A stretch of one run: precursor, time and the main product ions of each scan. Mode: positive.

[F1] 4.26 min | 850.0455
278.980 / 193
288.014 / 193
370.922 / 197
411.954 / 223
451.937 / 197
471.195 / 197
565.779 / 210
656.006 / 197
808.003 / 1000
808.752 / 202

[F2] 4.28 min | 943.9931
175.990 / 349
451.484 / 262
463.669 / 244
539.920 / 244
557.797 / 244
581.154 / 238
602.291 / 262
661.682 / 279
816.729 / 244
943.996 / 1000

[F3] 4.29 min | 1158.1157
124.077 / 154
237.107 / 1000
238.117 / 212
239.116 / 166
519.178 / 201
602.169 / 162
693.207 / 154
738.914 / 170
821.411 / 154
916.752 / 170

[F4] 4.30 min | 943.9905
303.945 / 373
407.443 / 230
422.006 / 221
451.048 / 250
451.470 / 260
502.980 / 230
650.745 / 304
694.733 / 235
941.497 / 245
943.991 / 1000

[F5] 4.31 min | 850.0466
128.135 / 223
185.954 / 181
281.973 / 192
399.174 / 200
461.015 / 185
584.854 / 196
675.993 / 265
698.994 / 204
808.007 / 1000
809.010 / 238

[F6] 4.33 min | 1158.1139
87.931 / 101
218.156 / 85
237.108 / 1000
239.120 / 87
255.124 / 185
508.961 / 99
638.748 / 87
639.709 / 87
865.448 / 110
943.984 / 231

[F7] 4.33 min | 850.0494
149.930 / 295
237.968 / 230
272.801 / 192
379.019 / 211
476.780 / 195
675.986 / 283
693.972 / 203
807.999 / 1000
809.021 / 215
810.014 / 272

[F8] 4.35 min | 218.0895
97.076 / 435
113.104 / 356
165.071 / 1000
182.034 / 382
197.036 / 456
202.077 / 377
203.086 / 508
208.038 / 633
209.041 / 670
210.049 / 508

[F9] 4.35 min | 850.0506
150.179 / 324
217.081 / 297
435.202 / 338
525.322 / 297
567.702 / 284
569.297 / 311
675.965 / 344
675.999 / 419
695.992 / 344
808.005 / 1000

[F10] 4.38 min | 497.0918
143.119 / 347
234.054 / 307
290.916 / 373
305.063 / 300
307.072 / 320
368.997 / 307
431.134 / 407
433.148 / 473
477.071 / 347
497.087 / 1000

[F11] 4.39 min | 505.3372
116.108 / 97
216.952 / 89
225.089 / 70
225.118 / 102
236.062 / 70
314.186 / 70
433.155 / 110
481.454 / 81
503.283 / 102
505.333 / 1000

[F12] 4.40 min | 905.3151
128.094 / 102
143.119 / 64
305.060 / 116
306.058 / 50
390.145 / 57
395.158 / 56
415.163 / 54
435.168 / 1000
436.173 / 386
437.164 / 119

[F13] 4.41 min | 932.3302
128.097 / 213
228.954 / 220
307.089 / 190
332.030 / 168
364.985 / 198
368.278 / 179
390.133 / 284
435.166 / 1000
436.178 / 205
642.218 / 164

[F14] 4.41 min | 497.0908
133.078 / 242
139.114 / 298
169.016 / 292
254.099 / 259
307.083 / 242
431.119 / 253
433.152 / 461
433.198 / 259
434.161 / 264
497.091 / 1000

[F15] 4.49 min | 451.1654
100.077 / 303
128.095 / 355
143.121 / 1000
157.134 / 455
179.973 / 247
220.204 / 242
265.029 / 242
291.047 / 511
292.040 / 351
306.061 / 303

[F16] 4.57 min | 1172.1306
232.203 / 115
251.126 / 1000
252.128 / 255
579.922 / 137
656.761 / 132
669.976 / 125
707.582 / 178
761.669 / 142
943.990 / 257
944.970 / 125

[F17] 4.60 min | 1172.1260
159.118 / 180
249.149 / 153
250.187 / 214
251.125 / 1000
252.130 / 449
432.911 / 153
726.008 / 180
783.103 / 214
944.000 / 344
997.119 / 160

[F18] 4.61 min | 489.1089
156.079 / 412
157.087 / 216
248.011 / 225
266.023 / 1000
268.023 / 474
276.021 / 613
294.032 / 863
295.029 / 237
296.027 / 403
304.022 / 469

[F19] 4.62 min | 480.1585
106.970 / 306
128.093 / 269
143.118 / 500
144.128 / 306
217.997 / 349
250.175 / 1000
251.186 / 457
265.028 / 709
391.276 / 274
436.222 / 301

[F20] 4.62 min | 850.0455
216.958 / 146
250.182 / 134
447.492 / 146
523.969 / 146
543.980 / 167
638.939 / 137
652.280 / 143
675.980 / 170
807.993 / 1000
808.997 / 287

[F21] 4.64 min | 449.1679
189.075 / 83
236.079 / 1000
237.078 / 207
254.093 / 123
277.861 / 74
280.128 / 70
306.097 / 79
319.036 / 175
320.040 / 170
403.112 / 66

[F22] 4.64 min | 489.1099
156.080 / 361
184.076 / 418
266.023 / 878
268.020 / 334
276.019 / 694
294.029 / 1000
295.033 / 266
296.027 / 621
304.025 / 429
306.022 / 404

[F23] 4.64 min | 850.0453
173.968 / 273
214.094 / 262
230.043 / 256
250.165 / 256
433.947 / 308
462.037 / 314
655.986 / 256
675.982 / 401
807.992 / 1000
809.024 / 453

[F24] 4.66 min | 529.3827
81.095 / 358
123.116 / 722
140.144 / 1000
141.146 / 656
200.169 / 371
343.259 / 351
364.278 / 377
426.253 / 411
482.382 / 993
529.387 / 715

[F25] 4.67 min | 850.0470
228.001 / 179
258.961 / 191
300.175 / 195
501.027 / 175
513.308 / 226
563.969 / 179
577.274 / 167
759.731 / 163
808.008 / 1000
808.070 / 167

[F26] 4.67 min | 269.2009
93.071 / 400
94.028 / 377
111.116 / 354
119.086 / 423
143.952 / 323
145.043 / 338
197.100 / 331
207.116 / 385
211.123 / 377
269.199 / 1000

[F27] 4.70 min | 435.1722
123.028 / 386
129.068 / 394
215.980 / 386
252.974 / 432
265.031 / 1000
290.031 / 447
303.042 / 386
305.069 / 901
390.132 / 432
435.168 / 720

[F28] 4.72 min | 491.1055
147.104 / 329
156.077 / 609
185.084 / 739
241.143 / 1000
253.144 / 833
261.130 / 354
266.019 / 466
278.030 / 453
294.034 / 342
326.062 / 311

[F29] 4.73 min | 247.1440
114.034 / 247
141.045 / 564
168.055 / 473
185.084 / 1000
186.066 / 536
196.074 / 98
197.082 / 693
198.085 / 224
241.145 / 288
242.153 / 102

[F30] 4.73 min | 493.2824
176.014 / 63
185.080 / 117
186.080 / 84
197.082 / 100
198.080 / 92
206.158 / 62
241.144 / 1000
242.148 / 118
253.146 / 395
254.149 / 86

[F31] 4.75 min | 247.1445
114.033 / 264
119.069 / 160
141.043 / 239
176.103 / 167
185.081 / 1000
186.068 / 230
197.083 / 758
241.149 / 258
242.143 / 230
242.208 / 167

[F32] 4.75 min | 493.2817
141.063 / 151
168.065 / 182
185.087 / 295
197.081 / 247
206.970 / 139
241.142 / 1000
242.149 / 230
253.144 / 642
254.157 / 153
331.069 / 168

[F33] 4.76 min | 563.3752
132.981 / 349
180.981 / 294
201.035 / 317
247.064 / 365
262.183 / 317
273.094 / 381
352.201 / 341
387.788 / 349
434.759 / 302
561.361 / 1000

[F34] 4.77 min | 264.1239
103.081 / 262
117.047 / 288
119.062 / 1000
120.068 / 298
155.878 / 288
176.891 / 241
205.119 / 272
220.089 / 649
221.087 / 550
226.926 / 257

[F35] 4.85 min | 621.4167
107.969 / 119
197.120 / 128
220.937 / 103
309.176 / 103
356.228 / 123
392.773 / 110
446.760 / 119
583.488 / 114
619.400 / 117
621.418 / 1000

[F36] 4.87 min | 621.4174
161.029 / 48
205.122 / 39
300.161 / 40
314.204 / 38
361.144 / 47
389.251 / 74
415.838 / 46
442.998 / 40
468.102 / 45
621.416 / 1000

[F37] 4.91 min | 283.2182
145.086 / 338
160.111 / 324
181.090 / 473
183.092 / 453
191.951 / 324
198.117 / 338
210.117 / 331
212.139 / 338
270.109 / 338
283.218 / 1000

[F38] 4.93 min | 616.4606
160.971 / 1000
175.133 / 898
223.093 / 898
235.979 / 939
289.885 / 796
327.923 / 857
384.975 / 939
512.758 / 877
539.213 / 837
613.208 / 816

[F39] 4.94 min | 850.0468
155.980 / 234
324.995 / 216
340.009 / 221
342.958 / 302
368.977 / 225
607.338 / 216
675.965 / 401
699.178 / 225
808.005 / 1000
809.007 / 230

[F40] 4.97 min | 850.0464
133.174 / 250
226.959 / 276
359.953 / 385
406.849 / 234
451.949 / 229
457.092 / 266
563.950 / 359
626.269 / 255
758.579 / 266
808.001 / 1000

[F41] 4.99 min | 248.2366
106.067 / 1000
120.081 / 155
124.159 / 148
149.123 / 222
155.915 / 204
162.132 / 158
177.149 / 253
186.071 / 162
190.163 / 166
248.238 / 662

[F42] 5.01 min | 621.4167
215.965 / 364
340.078 / 343
409.894 / 378
437.290 / 329
525.331 / 385
547.228 / 322
556.664 / 364
619.398 / 636
619.607 / 350
621.411 / 1000

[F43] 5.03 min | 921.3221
247.936 / 129
321.932 / 146
433.941 / 125
453.949 / 165
545.950 / 125
565.966 / 382
657.964 / 142
677.974 / 720
678.975 / 166
789.986 / 1000

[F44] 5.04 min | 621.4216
135.002 / 253
203.798 / 193
270.885 / 188
315.129 / 211
385.205 / 263
409.149 / 207
510.624 / 197
563.381 / 207
619.396 / 530
621.419 / 1000

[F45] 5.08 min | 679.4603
151.036 / 66
180.050 / 65
235.072 / 57
270.930 / 64
292.068 / 56
331.214 / 67
415.177 / 57
471.186 / 61
635.036 / 60
679.455 / 1000

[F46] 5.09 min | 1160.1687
153.855 / 174
165.054 / 170
239.161 / 1000
239.189 / 170
239.222 / 182
240.155 / 163
241.060 / 197
754.637 / 201
802.092 / 167
897.897 / 167

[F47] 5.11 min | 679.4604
133.982 / 25
162.010 / 26
256.845 / 29
482.184 / 28
487.333 / 26
588.422 / 28
614.239 / 26
660.106 / 29
662.808 / 27
679.459 / 1000

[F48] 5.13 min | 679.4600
167.106 / 18
320.932 / 18
423.385 / 18
467.951 / 20
497.957 / 19
598.828 / 23
601.749 / 18
607.308 / 18
677.710 / 20
679.459 / 1000

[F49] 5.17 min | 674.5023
123.083 / 1000
142.939 / 983
275.959 / 879
283.144 / 707
323.923 / 776
379.213 / 759
437.181 / 983
493.119 / 741
515.438 / 811
600.129 / 793

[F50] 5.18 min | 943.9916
184.057 / 285
239.160 / 292
267.156 / 347
361.348 / 410
392.931 / 375
438.203 / 382
441.964 / 319
479.130 / 347
771.433 / 319
943.983 / 1000

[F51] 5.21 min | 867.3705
334.224 / 48
437.191 / 112
438.193 / 54
438.242 / 51
453.096 / 56
453.167 / 1000
454.175 / 348
455.166 / 211
456.168 / 55
529.340 / 53

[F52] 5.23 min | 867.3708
298.966 / 141
319.874 / 157
362.397 / 139
401.021 / 129
412.008 / 152
453.164 / 1000
454.172 / 422
455.163 / 311
484.171 / 136
572.726 / 136

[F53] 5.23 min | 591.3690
133.085 / 529
188.083 / 404
213.129 / 471
265.909 / 375
305.067 / 385
445.297 / 404
525.012 / 442
545.361 / 529
546.361 / 452
591.370 / 1000

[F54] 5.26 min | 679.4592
343.386 / 352
351.141 / 297
352.911 / 267
371.025 / 249
375.432 / 327
387.224 / 315
436.958 / 303
569.045 / 255
677.442 / 758
679.466 / 1000

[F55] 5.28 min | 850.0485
192.926 / 289
265.134 / 250
352.314 / 378
356.412 / 250
400.164 / 361
564.964 / 244
675.991 / 283
808.001 / 1000
809.020 / 406
810.000 / 328

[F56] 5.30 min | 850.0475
294.953 / 325
357.849 / 271
451.945 / 289
501.014 / 374
520.984 / 289
563.964 / 385
655.272 / 337
655.960 / 289
807.989 / 1000
809.006 / 572

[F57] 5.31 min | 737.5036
250.111 / 700
304.942 / 733
357.936 / 750
360.112 / 867
416.050 / 1000
429.736 / 767
450.014 / 667
566.285 / 733
686.412 / 850
734.430 / 833

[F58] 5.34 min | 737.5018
219.100 / 63
256.925 / 37
436.143 / 45
520.308 / 47
566.452 / 44
622.485 / 43
673.427 / 43
705.646 / 38
712.297 / 43
737.500 / 1000

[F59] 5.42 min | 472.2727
120.058 / 1000
122.057 / 376
155.064 / 368
167.070 / 384
202.143 / 444
252.133 / 353
298.092 / 346
323.011 / 376
337.204 / 331
411.075 / 406

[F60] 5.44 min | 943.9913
298.917 / 302
305.248 / 262
336.864 / 255
392.119 / 262
429.963 / 255
459.137 / 269
527.345 / 282
532.197 / 248
619.018 / 302
943.995 / 1000

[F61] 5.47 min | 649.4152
119.082 / 188
154.153 / 253
176.085 / 218
202.924 / 236
303.044 / 214
377.015 / 245
502.828 / 188
528.553 / 214
603.404 / 188
649.412 / 1000

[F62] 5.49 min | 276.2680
96.923 / 344
99.988 / 261
106.069 / 306
121.080 / 268
164.087 / 312
169.974 / 255
181.058 / 268
216.987 / 274
260.128 / 439
276.268 / 1000

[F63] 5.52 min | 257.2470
132.963 / 233
141.055 / 207
155.076 / 260
156.079 / 375
169.910 / 216
170.103 / 207
171.104 / 1000
172.107 / 524
185.119 / 220
198.130 / 445

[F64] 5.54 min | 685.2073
190.095 / 432
266.864 / 432
296.997 / 373
301.145 / 373
335.940 / 390
354.098 / 1000
355.114 / 424
356.090 / 1000
372.100 / 568
384.144 / 432

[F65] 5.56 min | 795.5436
132.986 / 139
133.979 / 123
226.941 / 148
247.211 / 142
312.999 / 123
442.191 / 126
475.960 / 136
483.099 / 129
489.375 / 129
795.536 / 1000

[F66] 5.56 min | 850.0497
133.982 / 274
139.916 / 262
164.960 / 281
295.086 / 299
605.824 / 293
675.979 / 360
713.971 / 311
778.004 / 268
807.996 / 1000
808.985 / 274

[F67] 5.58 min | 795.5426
175.990 / 124
311.123 / 151
322.056 / 138
402.876 / 112
443.904 / 105
481.905 / 114
561.139 / 112
673.602 / 103
722.285 / 126
795.539 / 1000

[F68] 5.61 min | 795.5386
158.964 / 294
298.931 / 254
339.052 / 243
367.076 / 243
399.257 / 232
512.488 / 237
520.253 / 260
660.039 / 288
792.168 / 237
795.541 / 1000

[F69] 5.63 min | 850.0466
108.108 / 187
175.990 / 187
286.904 / 199
301.162 / 211
563.967 / 179
635.924 / 191
675.966 / 317
693.975 / 289
808.003 / 1000
809.030 / 297

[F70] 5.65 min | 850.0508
78.940 / 171
155.958 / 211
165.943 / 175
474.176 / 167
567.162 / 167
589.156 / 167
615.982 / 171
655.984 / 167
675.985 / 262
808.002 / 1000

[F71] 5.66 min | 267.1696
56.074 / 142
61.036 / 155
80.969 / 139
98.985 / 1000
139.037 / 132
157.096 / 155
196.118 / 145
209.106 / 142
252.158 / 139
254.115 / 129

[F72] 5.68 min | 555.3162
130.142 / 223
145.057 / 223
183.070 / 311
233.090 / 272
234.095 / 369
239.758 / 223
288.207 / 228
289.154 / 1000
290.159 / 437
307.172 / 311

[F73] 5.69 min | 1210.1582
233.088 / 306
287.204 / 176
289.153 / 1000
290.163 / 189
359.127 / 137
511.173 / 192
892.585 / 147
1004.372 / 140
1064.604 / 189
1071.310 / 140

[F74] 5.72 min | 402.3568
67.956 / 134
109.099 / 134
174.943 / 152
181.965 / 146
184.941 / 168
197.084 / 134
201.167 / 214
236.965 / 152
283.261 / 1000
284.265 / 149

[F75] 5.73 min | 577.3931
221.093 / 371
249.008 / 315
289.184 / 322
291.256 / 371
367.301 / 329
407.210 / 315
415.141 / 308
415.258 / 308
422.239 / 315
577.388 / 1000

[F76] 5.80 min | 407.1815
133.073 / 893
191.122 / 785
216.970 / 785
273.107 / 928
286.143 / 893
319.209 / 821
343.231 / 821
355.147 / 964
357.830 / 1000
381.185 / 803

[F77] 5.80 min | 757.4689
67.010 / 107
192.106 / 96
271.094 / 100
277.967 / 136
301.165 / 109
313.228 / 98
359.723 / 114
453.427 / 114
586.174 / 96
757.471 / 1000

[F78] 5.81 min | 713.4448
141.051 / 84
199.101 / 89
287.155 / 84
289.008 / 79
358.848 / 89
375.756 / 82
408.171 / 82
465.163 / 89
601.320 / 104
713.441 / 1000

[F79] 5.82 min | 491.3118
215.880 / 188
241.122 / 170
257.155 / 1000
258.156 / 228
259.025 / 188
283.693 / 221
291.011 / 203
318.026 / 207
358.158 / 177
411.814 / 199

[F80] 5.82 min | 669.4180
182.002 / 52
204.023 / 51
227.121 / 53
243.117 / 72
310.058 / 50
331.001 / 53
331.765 / 49
415.090 / 57
465.170 / 55
669.417 / 1000

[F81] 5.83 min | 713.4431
272.150 / 222
287.140 / 251
315.224 / 246
346.051 / 227
387.130 / 222
387.243 / 217
396.149 / 305
423.152 / 227
479.252 / 241
713.446 / 1000

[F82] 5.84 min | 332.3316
91.055 / 709
92.060 / 255
166.975 / 223
168.003 / 286
180.119 / 232
207.125 / 227
240.267 / 1000
241.266 / 341
265.201 / 232
332.335 / 750

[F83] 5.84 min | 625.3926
155.069 / 51
171.064 / 51
245.106 / 54
374.245 / 49
377.165 / 52
450.854 / 53
543.384 / 50
547.586 / 61
622.419 / 60
625.394 / 1000

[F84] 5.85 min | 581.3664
142.064 / 62
155.067 / 71
186.112 / 56
199.098 / 72
200.104 / 81
271.152 / 95
301.144 / 55
425.320 / 57
529.014 / 56
581.363 / 1000

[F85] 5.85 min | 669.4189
102.067 / 297
214.123 / 267
229.102 / 183
234.919 / 193
269.128 / 228
335.178 / 248
539.147 / 267
658.347 / 198
666.461 / 213
669.416 / 1000

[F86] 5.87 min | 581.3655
111.043 / 96
155.066 / 82
300.088 / 86
306.751 / 82
316.246 / 93
353.121 / 81
357.224 / 81
469.248 / 84
579.154 / 93
581.365 / 1000

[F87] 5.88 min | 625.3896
217.075 / 358
313.199 / 397
391.264 / 311
391.827 / 298
495.442 / 371
547.316 / 278
609.340 / 338
622.424 / 517
623.386 / 292
625.388 / 1000

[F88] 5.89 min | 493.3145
81.930 / 70
112.054 / 122
118.967 / 99
324.881 / 71
356.987 / 74
381.192 / 89
419.169 / 91
421.213 / 83
459.470 / 74
493.312 / 1000

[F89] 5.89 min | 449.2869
127.036 / 130
142.059 / 161
153.061 / 133
255.001 / 253
292.197 / 157
303.907 / 164
307.195 / 145
387.188 / 188
428.190 / 151
449.287 / 1000

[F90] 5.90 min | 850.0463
147.174 / 286
247.011 / 234
357.951 / 281
360.939 / 229
371.163 / 276
521.102 / 260
722.301 / 260
807.998 / 1000
808.975 / 271
809.068 / 229

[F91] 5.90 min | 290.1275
47.930 / 483
92.047 / 466
141.112 / 347
153.056 / 390
169.083 / 432
186.086 / 1000
187.085 / 347
216.094 / 347
263.109 / 356
290.129 / 593

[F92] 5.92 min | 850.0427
133.986 / 209
149.959 / 204
245.942 / 222
351.272 / 200
361.246 / 222
612.750 / 196
675.987 / 396
807.987 / 1000
808.095 / 227
808.993 / 262

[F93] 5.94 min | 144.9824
103.127 / 570
103.960 / 1000
121.966 / 817

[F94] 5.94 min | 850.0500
221.049 / 231
228.136 / 297
383.344 / 236
421.233 / 261
422.264 / 302
544.610 / 287
789.968 / 256
807.989 / 1000
808.994 / 692
809.052 / 405

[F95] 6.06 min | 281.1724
119.004 / 299
143.148 / 344
149.026 / 364
168.029 / 708
184.035 / 1000
212.035 / 370
233.022 / 812
252.023 / 325
261.018 / 779
275.160 / 318

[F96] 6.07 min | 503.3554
156.949 / 153
219.071 / 200
235.093 / 218
306.114 / 149
367.976 / 164
401.172 / 189
419.173 / 207
437.178 / 258
501.343 / 160
503.358 / 1000

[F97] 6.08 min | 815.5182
113.021 / 237
301.165 / 258
371.183 / 288
376.212 / 202
435.208 / 207
436.184 / 242
549.466 / 283
645.420 / 354
652.209 / 222
815.519 / 1000

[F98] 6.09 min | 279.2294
83.928 / 99
93.033 / 97
121.028 / 337
122.979 / 113
147.128 / 87
149.024 / 1000
150.030 / 194
150.926 / 89
183.911 / 109
223.140 / 91

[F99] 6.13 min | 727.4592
62.994 / 149
99.115 / 160
199.109 / 163
259.163 / 143
358.365 / 166
385.186 / 123
602.365 / 149
642.375 / 134
655.394 / 131
727.461 / 1000

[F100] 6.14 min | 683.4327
100.044 / 74
139.079 / 61
296.887 / 74
297.163 / 63
311.887 / 84
419.165 / 70
597.333 / 90
598.334 / 87
651.675 / 78
683.433 / 1000

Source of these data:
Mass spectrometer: maXis
Run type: standard
Extract: methanol
Dose: 10 µM
Study: NIH Pharmacologically Active Library
